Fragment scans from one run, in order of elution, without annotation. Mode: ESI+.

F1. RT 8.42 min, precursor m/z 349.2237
119.0832; 47
121.0613; 47
130.0811; 100
191.1756; 43
193.0986; 42
221.1518; 40
306.2391; 85
329.3079; 39
330.3016; 44
331.2641; 40
335.2864; 42
345.7575; 51
347.1841; 49
347.2580; 28

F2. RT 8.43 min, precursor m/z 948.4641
261.1468; 34
343.1946; 100
349.2137; 37
357.2618; 45
469.2908; 35
492.2837; 35
494.5607; 60
538.3494; 36
579.3773; 41
607.3878; 40
611.3833; 58
648.4334; 46
687.3452; 36
756.3738; 34
797.2998; 34
848.3208; 47
849.3385; 49
945.5804; 36

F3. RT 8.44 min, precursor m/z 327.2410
97.1059; 16
116.0680; 18
118.0881; 16
121.0983; 18
137.1277; 16
205.1201; 15
210.9390; 18
237.2181; 13
247.1637; 16
283.1978; 15
287.1909; 11
288.1869; 14
295.1859; 17
299.8136; 15
309.2820; 14
325.2682; 100

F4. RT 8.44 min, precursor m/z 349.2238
135.1113; 17
136.1273; 26
138.1411; 16
180.1359; 18
205.1685; 24
209.1102; 15
225.1264; 19
242.1236; 16
247.2200; 18
249.2364; 19
306.2384; 22
329.2984; 19
331.3102; 100
332.3063; 19
333.3188; 18
343.1871; 18
346.2565; 19
347.1779; 30

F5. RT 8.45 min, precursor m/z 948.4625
193.0954; 86
225.1592; 71
342.1466; 98
349.2018; 92
364.2509; 70
377.2113; 79
452.1836; 78
485.1852; 70
509.2473; 70
519.2809; 95
580.3201; 71
609.2573; 100
609.3794; 75
622.2904; 71
916.3829; 87
930.4134; 84
931.4086; 73
945.5565; 92

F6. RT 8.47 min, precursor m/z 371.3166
107.9695; 6
147.1159; 9
175.1476; 7
245.1621; 6
287.2716; 7
288.6975; 7
300.0034; 5
305.1481; 8
345.1650; 8
348.8727; 6
349.1739; 6
351.3045; 5
352.7929; 6
354.2956; 5
362.1875; 5
369.1682; 8
369.2880; 100
369.3522; 28

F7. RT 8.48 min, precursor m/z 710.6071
178.1009; 7
343.1010; 6
362.2636; 100
363.2682; 15
364.2800; 24
365.2825; 10
369.2357; 6
369.2957; 12
371.2435; 9
371.2999; 52
372.3013; 9
374.2603; 28
374.3052; 7
375.2534; 10
376.2743; 8
376.3137; 7
707.4618; 6
707.4836; 7

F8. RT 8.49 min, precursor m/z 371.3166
105.0650; 6
107.0822; 8
116.0703; 7
155.0021; 7
157.1006; 8
161.1251; 7
181.1568; 7
215.1835; 7
248.2448; 7
270.0176; 7
277.2675; 7
298.2309; 6
324.2466; 13
369.1472; 7
369.2164; 8
369.2958; 100
369.3518; 9
369.6819; 9

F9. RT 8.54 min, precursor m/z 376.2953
111.1131; 11
111.1319; 7
131.0893; 7
149.1313; 11
159.1161; 12
169.0989; 9
191.0049; 7
231.1300; 8
237.1580; 12
312.1734; 9
333.1720; 7
335.1739; 11
341.2992; 8
346.6867; 9
359.2736; 10
361.2810; 32
368.0180; 8
374.2661; 100

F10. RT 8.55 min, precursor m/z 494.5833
169.1015; 60
175.1095; 62
216.1337; 65
231.1414; 57
329.2274; 62
333.1720; 58
349.2411; 55
363.1051; 53
372.1686; 58
415.2797; 55
421.2962; 62
429.2986; 64
451.2816; 56
451.3174; 58
453.2896; 86
454.3029; 100
475.9446; 71
491.3175; 57

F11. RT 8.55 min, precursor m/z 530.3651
91.9149; 31
247.2110; 26
325.2057; 43
326.2367; 28
356.2156; 57
373.2739; 36
374.2835; 39
378.2640; 31
390.7726; 27
395.3302; 27
419.2886; 26
433.2834; 29
438.2975; 60
446.2908; 27
460.3513; 29
461.1801; 30
470.3192; 100
471.3175; 31

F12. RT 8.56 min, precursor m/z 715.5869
199.1132; 4
349.0700; 4
362.2645; 76
363.2659; 27
364.2794; 33
365.2844; 6
371.3115; 5
374.2656; 7
375.2534; 6
376.2805; 100
377.2846; 28
378.2414; 5
378.2948; 31
379.3106; 5

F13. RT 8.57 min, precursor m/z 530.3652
105.0651; 29
202.0931; 44
313.2684; 33
356.2219; 76
358.2219; 57
373.2764; 72
416.2364; 46
433.2971; 39
438.2983; 94
452.3414; 29
470.3244; 100
471.3208; 67
483.3539; 29
509.2710; 30
509.3878; 31
515.2381; 44
516.2388; 29
528.3313; 33

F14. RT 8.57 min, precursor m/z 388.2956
132.0757; 76
132.1009; 71
133.0658; 88
134.0792; 69
148.0954; 72
152.0601; 71
161.1328; 91
181.1395; 84
182.1175; 81
197.0098; 81
255.1667; 100
292.1919; 72
329.1953; 71
337.1405; 78
340.3128; 69
359.2095; 86
367.3810; 69
386.2070; 69

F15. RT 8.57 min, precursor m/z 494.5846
137.1327; 57
146.1255; 82
172.0051; 68
174.0998; 70
189.1282; 67
192.1594; 70
235.0136; 66
265.1407; 66
331.2207; 62
334.1551; 58
394.1996; 58
417.2944; 100
436.2902; 61
440.8043; 64
451.3178; 79
455.3180; 74
456.3293; 76
474.3009; 61

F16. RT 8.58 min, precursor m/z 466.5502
105.0733; 100
142.9978; 77
157.1057; 82
225.1240; 77
309.1637; 86
362.3701; 71
378.2954; 98
381.3327; 91
383.3370; 77
386.8210; 73
388.3413; 71
405.0417; 70
428.7483; 86
432.2710; 84
440.3615; 88
449.3088; 79
464.3095; 80
464.5207; 82

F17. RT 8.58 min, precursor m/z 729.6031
300.2039; 6
349.3197; 5
362.2610; 13
364.2809; 6
373.2104; 5
374.2630; 10
375.2312; 7
375.2604; 9
376.2803; 100
376.3192; 30
377.2833; 47
377.3207; 13
378.2962; 45
381.2932; 10
388.2802; 25
389.2802; 17
390.2882; 10
686.4389; 5

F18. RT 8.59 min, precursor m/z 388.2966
124.0070; 56
135.1123; 47
142.0733; 45
149.1290; 43
151.1507; 66
159.1153; 53
162.1119; 44
167.0167; 44
169.0110; 44
203.1299; 43
211.1417; 46
221.0351; 49
253.2593; 45
266.2111; 47
343.2009; 49
343.6989; 45
386.2224; 44
386.3229; 100

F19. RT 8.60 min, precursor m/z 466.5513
193.1068; 79
193.9097; 63
196.0637; 67
210.1134; 69
242.2835; 61
260.0799; 70
382.3436; 63
382.8965; 75
385.3072; 70
407.3213; 61
407.8784; 64
426.2976; 69
426.8090; 79
448.2526; 75
452.4045; 66
463.3114; 100
464.2649; 64
464.3181; 79

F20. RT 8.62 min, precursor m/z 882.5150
179.1007; 24
191.0325; 13
222.1203; 34
244.0720; 16
287.0935; 40
453.2942; 12
469.3271; 25
495.3044; 12
513.3171; 100
514.3190; 34
515.3235; 13
516.3364; 17
544.3369; 41
638.3480; 30
639.3589; 18
640.3515; 12
808.4370; 29
809.4382; 19

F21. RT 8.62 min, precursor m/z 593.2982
145.0927; 54
257.1449; 66
264.1259; 49
291.1890; 49
441.7909; 51
465.2277; 57
477.1923; 49
494.5739; 75
546.2380; 49
547.2397; 71
548.2572; 72
549.2816; 100
565.2725; 66
566.2502; 55
567.2852; 55
574.3647; 48
590.3352; 63
590.3911; 64

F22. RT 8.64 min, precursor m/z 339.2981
99.0793; 40
116.0703; 59
118.0861; 38
123.1131; 33
168.1426; 32
180.1976; 32
249.1614; 33
255.2173; 38
294.2424; 51
296.2592; 54
308.2567; 100
309.2567; 32
310.2668; 53
311.2352; 34
319.2926; 38
321.2945; 32
337.2314; 88
337.2623; 61

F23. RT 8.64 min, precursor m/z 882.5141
139.1092; 15
179.1008; 24
222.1117; 17
287.0971; 32
291.1530; 19
513.3166; 100
514.3219; 39
515.3371; 16
530.3136; 17
544.3329; 38
545.3385; 20
553.2522; 51
554.2526; 27
555.2524; 17
638.3530; 18
808.4411; 16
809.4476; 18
811.4438; 15

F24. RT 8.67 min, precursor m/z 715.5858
362.2630; 56
363.2651; 8
364.2780; 14
365.2844; 5
376.2800; 100
377.2834; 19
378.2944; 13

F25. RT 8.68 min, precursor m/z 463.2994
135.0518; 72
160.1258; 59
169.0261; 74
267.1759; 56
305.1512; 59
325.2015; 63
344.6619; 72
351.2911; 62
362.2802; 97
378.3911; 72
388.2835; 59
397.7788; 66
410.4662; 56
411.7051; 57
433.3214; 62
442.2583; 62
461.2586; 88
461.2995; 100

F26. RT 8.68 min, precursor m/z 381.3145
177.1578; 5
227.1466; 4
235.1472; 5
293.1844; 4
315.1832; 4
361.2670; 6
378.2935; 42
379.2962; 100

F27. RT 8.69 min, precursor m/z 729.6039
376.2812; 100
377.2831; 22
378.2938; 14

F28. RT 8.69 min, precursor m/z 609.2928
198.9921; 47
237.1598; 49
243.1062; 53
339.1818; 58
387.2623; 48
401.3437; 50
475.2056; 70
486.2097; 61
489.2242; 57
499.2114; 64
503.2411; 53
515.2338; 57
549.2465; 49
550.2596; 66
551.2573; 55
559.2299; 100
606.2933; 53
607.3901; 69

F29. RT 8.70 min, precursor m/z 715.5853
95.0825; 5
284.1598; 4
299.1895; 8
362.2621; 64
363.2646; 12
364.2811; 17
365.2892; 7
376.2791; 100
377.2814; 27
378.2957; 16
385.3220; 5
713.4318; 4

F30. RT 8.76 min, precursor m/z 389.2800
111.1150; 67
121.0939; 72
144.1039; 80
207.1519; 67
239.1380; 78
242.1081; 70
245.1900; 74
267.1674; 96
304.2342; 74
327.1875; 70
335.6721; 77
344.2742; 74
348.2572; 68
372.4177; 68
373.2910; 71
376.8171; 83
386.2369; 71
387.2755; 100

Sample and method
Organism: Cyanobacteria
Instrument: maXis
Preparation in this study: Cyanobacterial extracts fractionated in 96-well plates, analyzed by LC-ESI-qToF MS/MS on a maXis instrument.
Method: LC-ESI-qToF MS/MS, maXis
Data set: Cyanobacteria
Repository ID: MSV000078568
